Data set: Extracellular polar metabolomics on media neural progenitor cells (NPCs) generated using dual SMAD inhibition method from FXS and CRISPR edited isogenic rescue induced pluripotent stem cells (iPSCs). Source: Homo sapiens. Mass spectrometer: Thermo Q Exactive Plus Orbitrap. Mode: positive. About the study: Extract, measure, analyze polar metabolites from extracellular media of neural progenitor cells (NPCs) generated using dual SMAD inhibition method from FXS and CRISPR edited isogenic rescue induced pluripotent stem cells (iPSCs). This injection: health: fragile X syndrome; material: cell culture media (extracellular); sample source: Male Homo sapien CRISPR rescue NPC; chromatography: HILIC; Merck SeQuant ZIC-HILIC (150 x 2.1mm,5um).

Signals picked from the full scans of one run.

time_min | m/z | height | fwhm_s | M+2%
8.03 | 280.091 | 6.3e5 | 10 | -
8.05 | 162.076 | 7.6e5 | 38 | -
8.05 | 165.051 | 5.7e5 | 17 | -
8.08 | 129.066 | 4.9e6 | 13 | -
8.08 | 101.071 | 4.1e6 | 6 | -
8.08 | 72.081 | 2.1e6 | 6 | -
8.08 | 331.110 | 1.2e6 | 17 | -
8.08 | 280.186 | 7.3e5 | 63 | -
8.10 | 169.058 | 2.1e7 | 18 | -
8.10 | 151.048 | 4.3e6 | 18 | -
8.10 | 147.112 | 1.1e6 | 13 | -
8.10 | 185.032 | 9.4e5 | 16 | -
8.10 | 130.033 | 5.4e5 | 8 | -
8.12 | 152.032 | 2.5e6 | 18 | -
8.15 | 85.048 | 3.9e6 | 7 | -
8.15 | 127.087 | 1.4e6 | 30 | -
8.15 | 331.092 | 9.7e5 | 16 | -
8.15 | 191.040 | 8.9e5 | 27 | -
8.15 | 130.062 | 6.0e5 | 11 | -
8.15 | 337.096 | 5.4e5 | 16 | -
8.15 | 147.091 | 5.0e5 | 8 | -
8.17 | 133.060 | 4.9e5 | 6 | -
8.19 | 130.050 | 4.3e8 | 14 | 1
8.19 | 147.076 | 4.0e8 | 14 | 1
8.19 | 84.045 | 1.1e8 | 13 | -
8.19 | 148.079 | 2.3e7 | 14 | 1
8.19 | 131.118 | 1.8e7 | 17 | -
8.19 | 101.071 | 9.3e6 | 13 | -
8.19 | 113.107 | 3.0e6 | 11 | -
8.19 | 86.060 | 2.4e6 | 10 | -
8.19 | 146.081 | 2.3e6 | 10 | -
8.19 | 315.114 | 1.0e6 | 17 | -
8.19 | 85.029 | 8.7e5 | 17 | -
8.19 | 80.050 | 7.9e5 | 17 | -
8.19 | 103.087 | 7.1e5 | 24 | -
8.19 | 112.039 | 5.4e5 | 16 | -
8.19 | 79.042 | 5.1e5 | 16 | -
8.22 | 171.076 | 1.0e7 | 14 | -
8.24 | 130.055 | 3.4e6 | 14 | 73
8.24 | 110.071 | 3.3e6 | 11 | -
8.24 | 148.073 | 3.0e6 | 16 | -
8.24 | 218.128 | 1.0e6 | 10 | -
8.24 | 84.048 | 7.3e5 | 11 | -
8.24 | 110.060 | 6.2e5 | 44 | -
8.24 | 173.092 | 5.7e5 | 17 | -
8.24 | 130.002 | 4.7e5 | 17 | -
8.24 | 85.042 | 4.7e5 | 14 | -
8.26 | 129.066 | 9.7e6 | 7 | -
8.26 | 147.082 | 3.0e6 | 14 | -
8.26 | 194.129 | 1.4e6 | 17 | -
8.26 | 153.066 | 1.2e6 | 24 | -
8.26 | 128.071 | 1.1e6 | 21 | -
8.26 | 236.139 | 7.4e5 | 7 | -
8.26 | 180.113 | 5.7e5 | 16 | -
8.29 | 111.092 | 1.3e6 | 20 | -
8.31 | 84.045 | 5.6e7 | 6 | -
8.31 | 87.056 | 5.9e5 | 14 | -
8.33 | 133.061 | 4.1e6 | 16 | -
8.33 | 576.192 | 1.4e6 | 16 | -
8.38 | 365.105 | 1.8e7 | 14 | 3
8.38 | 72.081 | 1.9e6 | 10 | -
8.38 | 381.079 | 8.1e5 | 13 | -
8.41 | 88.076 | 1.0e7 | 14 | -
8.41 | 74.097 | 6.3e6 | 28 | -
8.41 | 211.107 | 1.2e6 | 18 | -
8.41 | 146.165 | 1.0e6 | 173 | -
8.41 | 193.097 | 1.0e6 | 30 | -
8.41 | 255.097 | 9.6e5 | 17 | -
8.41 | 239.102 | 6.9e5 | 7 | -
8.41 | 237.087 | 5.4e5 | 29 | -
8.50 | 125.071 | 1.4e6 | 70 | -
8.60 | 130.159 | 8.1e5 | 93 | -
8.62 | 72.081 | 2.1e6 | 72 | -
8.62 | 150.014 | 5.0e5 | 14 | -
8.64 | 106.050 | 2.6e6 | 13 | -
8.67 | 178.122 | 6.0e6 | 63 | -
8.67 | 138.102 | 2.6e6 | 117 | -
8.67 | 128.118 | 6.4e5 | 139 | -
8.69 | 88.076 | 1.2e7 | 14 | -
8.69 | 87.092 | 2.3e6 | 46 | -
8.69 | 114.103 | 1.0e6 | 93 | -
8.69 | 118.061 | 8.0e5 | 11 | -
8.72 | 105.102 | 1.2e7 | 27 | -
8.72 | 125.071 | 1.4e6 | 11 | -
8.76 | 249.054 | 9.8e5 | 11 | -
8.81 | 184.073 | 1.6e6 | 22 | -
8.91 | 88.076 | 1.2e7 | 20 | -
8.91 | 124.087 | 1.9e6 | 69 | -
8.91 | 125.071 | 1.3e6 | 14 | -
8.98 | 139.123 | 1.5e6 | 53 | -
8.98 | 115.123 | 7.7e5 | 110 | -
9.00 | 192.032 | 1.5e6 | 16 | 6
9.03 | 146.027 | 8.4e5 | 16 | -
9.05 | 276.119 | 9.5e5 | 12 | -
9.17 | 74.097 | 6.8e6 | 9 | -
9.17 | 111.092 | 1.6e6 | 148 | -
9.17 | 139.123 | 1.4e6 | 48 | -
9.17 | 126.103 | 9.9e5 | 13 | -
9.20 | 125.071 | 1.3e6 | 16 | -
9.27 | 74.097 | 6.8e6 | 16 | -
9.27 | 124.087 | 1.7e6 | 65 | -
9.27 | 127.087 | 6.9e5 | 7 | -
9.27 | 115.123 | 6.8e5 | 56 | -
9.32 | 88.076 | 1.3e7 | 24 | -
9.32 | 241.031 | 6.5e5 | 14 | -
9.36 | 113.107 | 4.0e6 | 285 | -
9.39 | 136.062 | 4.8e6 | 91 | -
9.39 | 126.103 | 1.1e6 | 35 | -
9.39 | 115.087 | 9.9e5 | 89 | -
9.39 | 141.102 | 7.4e5 | 79 | -
9.41 | 105.102 | 1.3e7 | 27 | -
9.48 | 127.087 | 6.8e5 | 192 | -
9.51 | 74.097 | 6.5e6 | 6 | -
9.60 | 104.107 | 4.0e6 | 10 | -
9.63 | 104.071 | 8.6e5 | 50 | -
9.70 | 125.071 | 1.2e6 | 26 | -
9.72 | 88.076 | 1.3e7 | 32 | -
9.75 | 74.097 | 7.3e6 | 37 | -
9.75 | 105.110 | 2.6e6 | 6 | -
9.77 | 114.091 | 1.6e6 | 23 | -
9.87 | 104.107 | 1.3e8 | 21 | -
9.92 | 105.110 | 7.9e6 | 19 | -
9.94 | 123.055 | 4.4e6 | 115 | -
9.96 | 123.040 | 1.4e6 | 248 | -
9.96 | 104.111 | 9.7e5 | 16 | -
9.96 | 104.110 | 8.4e5 | 17 | -
10.01 | 337.171 | 3.7e6 | 14 | 3
10.03 | 136.062 | 4.3e6 | 19 | -
10.03 | 131.118 | 1.7e6 | 208 | -
10.03 | 72.081 | 1.4e6 | 27 | -
10.03 | 140.082 | 9.8e5 | 7 | -
10.03 | 104.104 | 8.7e5 | 17 | -
10.03 | 81.045 | 5.5e5 | 10 | -
10.08 | 138.102 | 1.4e6 | 19 | -
10.11 | 112.087 | 9.0e5 | 23 | -
10.11 | 266.109 | 5.1e5 | 34 | -
10.13 | 139.018 | 8.2e5 | 128 | -
10.15 | 86.097 | 4.9e5 | 128 | -
10.18 | 139.098 | 7.3e5 | 16 | -
10.20 | 265.111 | 4.9e7 | 33 | 4
10.20 | 122.071 | 1.8e7 | 33 | -
10.20 | 144.048 | 8.1e6 | 33 | 5
10.23 | 88.076 | 1.1e7 | 16 | -
10.23 | 105.102 | 1.1e7 | 14 | -
10.23 | 125.071 | 1.1e6 | 27 | -
10.30 | 74.097 | 7.0e6 | 19 | -
10.32 | 140.082 | 2.9e6 | 9 | -
10.34 | 442.146 | 5.0e5 | 13 | -
10.37 | 136.062 | 4.6e6 | 22 | -
10.42 | 88.076 | 1.2e7 | 16 | -
10.42 | 72.081 | 1.3e6 | 11 | -
10.49 | 105.102 | 1.2e7 | 10 | -
10.49 | 139.123 | 6.3e5 | 146 | -
10.51 | 74.097 | 6.8e6 | 20 | -
10.51 | 140.082 | 1.8e6 | 10 | -
10.51 | 139.018 | 7.7e5 | 35 | -
10.56 | 88.076 | 1.3e7 | 9 | -
10.56 | 72.081 | 1.2e6 | 40 | -
10.58 | 203.150 | 3.0e6 | 17 | -
10.58 | 104.118 | 1.9e6 | 40 | -
10.58 | 70.066 | 5.2e5 | 42 | -
10.61 | 105.102 | 1.2e7 | 10 | -
10.63 | 88.076 | 1.2e7 | 13 | -
10.66 | 140.118 | 1.6e6 | 111 | -
10.66 | 140.082 | 1.4e6 | 13 | -
10.66 | 126.055 | 8.2e5 | 102 | -
10.68 | 88.076 | 1.2e7 | 4 | -
10.70 | 138.102 | 1.3e6 | 29 | -
10.75 | 125.071 | 1.1e6 | 33 | -
10.78 | 104.071 | 9.2e5 | 27 | -
10.80 | 138.103 | 9.1e5 | 7 | -
10.85 | 74.097 | 6.7e6 | 9 | -
10.94 | 136.062 | 5.4e6 | 75 | -
11.02 | 105.102 | 1.1e7 | 6 | -
11.09 | 88.076 | 1.3e7 | 20 | -
11.09 | 105.102 | 1.3e7 | 12 | -
11.11 | 74.097 | 6.8e6 | 19 | -
11.11 | 141.102 | 6.7e5 | 43 | -
11.21 | 126.103 | 6.3e5 | 14 | -
11.26 | 138.102 | 1.2e6 | 78 | -
11.33 | 106.106 | 6.4e5 | 72 | -
11.43 | 115.087 | 6.7e5 | 105 | -
11.50 | 70.066 | 5.6e5 | 88 | -
11.52 | 89.079 | 6.2e5 | 107 | -
11.55 | 95.061 | 7.7e5 | 118 | -
11.57 | 105.102 | 1.3e7 | 32 | -
11.57 | 72.081 | 1.3e6 | 30 | -
11.57 | 146.165 | 6.8e5 | 82 | -
11.74 | 126.103 | 5.1e5 | 48 | -
11.79 | 139.018 | 6.9e5 | 154 | -
11.81 | 88.076 | 1.3e7 | 9 | -
11.81 | 104.071 | 8.1e5 | 46 | -
11.91 | 72.081 | 1.3e6 | 35 | -
12.12 | 88.076 | 1.2e7 | 6 | -
12.17 | 105.102 | 1.2e7 | 17 | -
12.17 | 74.097 | 6.7e6 | 10 | -
12.17 | 126.055 | 6.7e5 | 23 | -
12.22 | 125.071 | 9.6e5 | 10 | -
12.32 | 147.076 | 2.2e6 | 6 | -
12.32 | 130.050 | 1.2e6 | 6 | -
12.32 | 114.091 | 5.5e5 | 14 | -
12.34 | 138.102 | 8.2e5 | 29 | -
12.37 | 130.086 | 7.1e6 | 6 | -
12.37 | 84.081 | 3.7e6 | 6 | -
12.44 | 251.160 | 9.3e6 | 17 | 1
12.44 | 233.149 | 9.7e5 | 20 | -
12.46 | 105.102 | 1.1e7 | 10 | -
12.46 | 114.091 | 6.7e5 | 130 | -
12.49 | 74.097 | 6.9e6 | 14 | -
12.49 | 104.071 | 7.8e5 | 30 | -
12.49 | 191.077 | 7.7e5 | 23 | -
12.49 | 126.055 | 5.5e5 | 9 | -
12.51 | 147.113 | 2.5e7 | 19 | -
12.51 | 72.081 | 1.4e6 | 19 | -
12.51 | 234.077 | 5.2e5 | 29 | -
12.53 | 130.086 | 1.7e7 | 17 | -
12.53 | 84.081 | 8.8e6 | 17 | -
12.53 | 191.102 | 1.1e6 | 19 | -
12.56 | 148.116 | 1.6e6 | 19 | -
12.56 | 129.102 | 1.5e6 | 22 | -
12.56 | 128.071 | 7.2e5 | 39 | -
12.56 | 146.165 | 6.5e5 | 26 | -
12.56 | 268.186 | 5.3e5 | 30 | -
12.58 | 137.071 | 3.5e6 | 23 | -
12.58 | 87.092 | 1.5e6 | 114 | -
12.61 | 74.097 | 6.7e6 | 6 | -
12.70 | 138.102 | 7.2e5 | 7 | -
12.73 | 88.076 | 1.2e7 | 10 | -
12.73 | 105.102 | 1.1e7 | 29 | -
12.73 | 74.097 | 7.6e6 | 23 | -
12.73 | 104.118 | 2.6e6 | 116 | -
12.73 | 125.071 | 9.8e5 | 16 | -
12.73 | 127.087 | 6.4e5 | 14 | -
12.73 | 70.066 | 5.2e5 | 19 | -
12.80 | 72.081 | 1.2e6 | 4 | -
12.80 | 123.040 | 1.0e6 | 20 | -
12.82 | 89.079 | 5.5e5 | 33 | -
12.82 | 70.066 | 5.0e5 | 6 | -
12.85 | 158.092 | 8.6e5 | 7 | -
12.97 | 197.101 | 1.4e6 | 27 | -
12.97 | 175.127 | 8.3e5 | 22 | -
12.97 | 70.066 | 5.8e5 | 9 | -
12.99 | 386.206 | 1.4e6 | 19 | -
12.99 | 87.092 | 1.3e6 | 13 | -
12.99 | 146.165 | 7.8e5 | 23 | -
12.99 | 104.071 | 7.3e5 | 22 | -
13.01 | 175.119 | 1.3e8 | 24 | -
13.01 | 130.097 | 2.5e6 | 24 | -
13.01 | 176.116 | 2.0e6 | 23 | 2
13.01 | 116.071 | 1.3e6 | 29 | -
13.04 | 219.108 | 2.5e6 | 19 | -
13.06 | 158.092 | 1.7e6 | 22 | -
13.06 | 175.111 | 9.7e5 | 19 | -
13.06 | 349.230 | 9.6e5 | 16 | -
13.06 | 138.102 | 7.7e5 | 27 | -
13.06 | 157.108 | 6.3e5 | 23 | -
13.09 | 371.212 | 9.9e5 | 19 | -
13.13 | 175.112 | 7.1e5 | 10 | -
13.16 | 88.076 | 1.1e7 | 19 | -
13.16 | 72.081 | 1.2e6 | 26 | -
13.16 | 70.066 | 7.2e5 | 14 | -
13.18 | 112.087 | 4.6e6 | 17 | -
13.18 | 175.127 | 7.0e5 | 13 | -
13.21 | 105.102 | 1.0e7 | 12 | -
13.30 | 74.097 | 7.0e6 | 22 | -
13.33 | 72.081 | 1.3e6 | 7 | -
13.35 | 105.102 | 1.0e7 | 6 | -
13.37 | 138.102 | 6.8e5 | 7 | -
13.40 | 123.040 | 1.1e6 | 37 | -
13.42 | 112.087 | 2.9e6 | 16 | -
13.42 | 89.079 | 5.4e5 | 13 | -
13.45 | 72.081 | 1.4e6 | 14 | -
13.47 | 125.071 | 9.2e5 | 25 | -
13.49 | 74.097 | 7.5e6 | 13 | -
13.59 | 88.076 | 1.2e7 | 25 | -
13.61 | 105.103 | 1.1e7 | 10 | -
13.66 | 104.118 | 2.4e6 | 94 | -
13.69 | 138.102 | 6.4e5 | 6 | -
13.74 | 112.087 | 2.2e6 | 14 | -
13.90 | 112.087 | 1.4e6 | 17 | -
14.19 | 138.102 | 6.7e5 | 75 | -
14.29 | 105.103 | 9.9e6 | 7 | -
14.41 | 72.081 | 1.4e6 | 54 | -
14.41 | 125.071 | 9.0e5 | 23 | -
14.44 | 88.076 | 1.2e7 | 42 | -
14.58 | 104.071 | 8.6e5 | 135 | -
14.63 | 114.092 | 6.0e5 | 20 | -
14.72 | 74.097 | 7.4e6 | 13 | -
14.72 | 72.081 | 1.4e6 | 23 | -
14.99 | 105.102 | 1.0e7 | 9 | -
15.01 | 127.087 | 6.5e5 | 184 | -
15.11 | 105.102 | 1.0e7 | 13 | -
15.16 | 144.982 | 8.5e5 | 20 | -
15.42 | 88.076 | 1.2e7 | 14 | -
15.42 | 105.102 | 1.0e7 | 14 | -
15.62 | 74.097 | 8.0e6 | 23 | -
15.67 | 104.071 | 8.2e5 | 16 | -
15.71 | 125.071 | 8.6e5 | 28 | -
15.81 | 104.071 | 7.5e5 | 6 | -
15.83 | 115.123 | 6.8e5 | 365 | -
15.88 | 104.118 | 2.0e6 | 22 | -
15.91 | 74.097 | 7.3e6 | 12 | -
16.00 | 72.081 | 1.5e6 | 65 | -
16.25 | 88.076 | 1.1e7 | 6 | -
16.37 | 130.050 | 5.7e5 | 6 | -
16.37 | 147.076 | 5.0e5 | 6 | -
